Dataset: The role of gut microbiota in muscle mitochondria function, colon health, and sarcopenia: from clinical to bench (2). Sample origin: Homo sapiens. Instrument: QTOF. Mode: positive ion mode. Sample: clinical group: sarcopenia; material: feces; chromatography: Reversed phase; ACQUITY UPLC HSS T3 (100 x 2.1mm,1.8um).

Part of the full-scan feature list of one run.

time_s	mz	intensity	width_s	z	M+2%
143	227.1	3.9e2	3	-	-
143	170.1	3.4e2	2	-	-
143	256.2	1.6e3	2	-	-
143	350.1	1.5e3	4	-	-
143	72.1	1.1e3	5	-	-
143	221.1	3.4e2	2	-	-
144	423.2	7.7e2	3	-	-
144	165.1	3.5e2	15	-	-
144	438.1	9.5e2	4	-	-
144	185.0	5.8e2	2	-	-
144	234.1	5.6e2	5	-	-
144	394.1	4.9e2	2	-	-
144	253.2	3.9e2	4	-	-
145	171.0	3.5e2	4	-	-
145	177.1	3.2e2	7	-	-
145	222.1	9.5e2	4	-	-
145	263.1	7.3e2	4	-	-
145	233.1	4.1e2	2	-	-
145	213.1	3.8e2	2	-	-
145	122.1	2.7e2	6	-	-
146	296.2	8.2e2	3	-	-
146	91.0	5.3e2	15	-	-
146	71.0	3.9e2	8	-	-
146	223.1	3.6e2	4	-	-
146	276.1	2.9e2	2	-	-
146	430.2	6.9e2	3	-	-
146	119.1	6.7e2	2	-	-
146	293.2	3.9e2	4	-	-
146	197.1	3.6e2	8	-	-
146	289.2	3.3e2	2	-	-
146	97.0	3.2e2	6	-	-
146	247.1	3.2e2	3	-	-
146	391.2	2.8e2	2	-	-
146	369.2	2.3e2	4	-	-
147	347.1	1.1e3	2	-	-
147	279.2	6.8e2	5	-	-
147	195.1	5.1e2	8	-	-
147	271.1	4.3e2	5	-	-
147	325.1	4.1e2	2	-	-
147	298.2	3.8e2	2	-	-
